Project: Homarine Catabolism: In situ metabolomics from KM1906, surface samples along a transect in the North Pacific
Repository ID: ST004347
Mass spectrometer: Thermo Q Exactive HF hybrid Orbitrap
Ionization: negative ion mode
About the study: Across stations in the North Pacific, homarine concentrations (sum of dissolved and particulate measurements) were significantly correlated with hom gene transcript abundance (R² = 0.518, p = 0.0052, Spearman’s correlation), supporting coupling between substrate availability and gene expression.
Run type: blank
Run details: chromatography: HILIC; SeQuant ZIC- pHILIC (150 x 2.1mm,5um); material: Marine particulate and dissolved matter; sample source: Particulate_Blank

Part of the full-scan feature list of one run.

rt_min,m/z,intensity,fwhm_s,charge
15.07,67.029,5.8e4,16,-
15.07,69.008,5.4e4,7,-
15.07,200.094,4.0e4,9,-
15.08,227.268,8.3e4,20,-
15.08,237.124,6.9e4,63,-
15.11,238.870,2.0e5,24,-
15.11,234.872,1.5e5,23,-
15.11,203.936,7.8e4,26,-
15.11,99.019,7.8e4,10,-
15.11,119.024,7.2e4,8,-
15.11,152.046,6.6e4,6,-
15.11,74.024,6.4e4,46,-
15.11,165.077,4.7e4,8,-
15.13,236.870,1.2e5,18,-
15.13,146.024,6.9e4,24,-
15.13,129.055,6.5e4,48,-
15.14,242.873,1.1e5,24,-
15.14,157.000,7.7e4,84,-
15.14,318.848,5.8e4,10,-
15.16,239.871,1.1e5,21,-
15.16,272.924,7.2e4,29,-
15.16,111.019,6.3e4,9,-
15.17,227.265,7.9e4,6,-
15.17,258.921,5.7e4,6,-
15.17,160.892,5.6e4,20,-
15.17,166.952,4.6e4,21,-
15.17,315.849,4.1e4,7,-
15.19,194.970,5.6e4,25,-
15.19,156.894,4.0e4,21,-
15.20,212.235,1.2e5,11,-
15.20,258.944,4.5e4,18,-
15.20,151.039,3.9e4,12,-
15.22,240.871,2.5e5,24,-
15.22,211.911,1.6e5,5,-
15.22,136.939,5.8e4,7,-
15.22,188.954,5.4e4,6,-
15.23,103.998,1.4e5,44,-
15.23,162.893,6.6e4,25,-
15.25,325.185,5.4e4,15,-
15.26,159.893,5.2e4,17,-
15.29,339.904,4.9e4,15,-
15.31,212.017,7.2e4,22,-
15.31,257.948,6.2e4,34,-
15.32,210.972,7.4e4,44,-
15.32,173.977,6.8e4,46,-
15.34,75.008,1.1e5,35,-
15.34,96.969,9.9e4,9,-
15.34,93.019,5.9e4,9,-
15.34,61.036,5.8e4,24,-
15.34,212.240,5.2e4,10,-
15.35,214.080,2.9e5,34,-
15.35,141.965,6.4e4,86,-
15.37,61.001,2.7e5,11,-
15.37,82.040,2.1e5,10,-
15.37,212.132,8.9e4,105,-
15.37,71.013,4.8e4,11,-
15.38,110.035,1.8e5,13,-
15.38,111.055,1.3e5,12,-
15.38,284.268,1.2e5,63,-
15.38,166.061,7.2e4,6,-
15.38,100.039,6.4e4,53,-
15.38,188.954,5.9e4,8,-
15.38,112.998,4.6e4,20,-
15.38,274.881,4.0e4,9,-
15.40,144.056,1.2e5,8,-
15.40,190.073,9.8e4,8,-
15.40,185.083,7.5e4,5,-
15.40,210.078,7.1e4,9,-
15.40,227.057,4.7e4,12,-
15.40,123.541,4.3e4,40,-
15.41,118.040,3.0e5,5,-
15.41,134.035,3.0e5,10,-
15.41,81.045,2.9e5,10,-
15.41,163.062,2.8e5,11,-
15.41,130.040,2.8e5,7,-
15.41,150.066,2.7e5,9,-
15.41,66.009,2.7e5,10,-
15.41,157.051,2.6e5,8,-
15.41,159.067,2.6e5,7,-
15.41,123.055,2.5e5,11,-
15.41,133.051,2.3e5,8,-
15.41,90.009,2.3e5,6,-
15.41,65.997,2.2e5,9,-
15.41,108.019,2.2e5,11,-
15.41,147.067,2.1e5,8,-
15.41,107.024,2.0e5,10,-
15.41,175.062,1.9e5,10,-
15.41,186.078,1.8e5,10,-
15.41,95.024,1.7e5,12,-
15.41,93.008,1.7e5,6,-
15.41,137.035,1.4e5,6,-
15.41,149.046,1.4e5,8,-
15.41,162.067,1.3e5,11,-
15.41,189.078,1.3e5,14,-
15.41,121.040,1.3e5,6,-
15.41,160.051,1.3e5,9,-
15.41,177.078,1.2e5,8,-
15.41,69.008,1.2e5,6,-
15.41,161.046,1.1e5,7,-
15.41,187.062,1.1e5,9,-
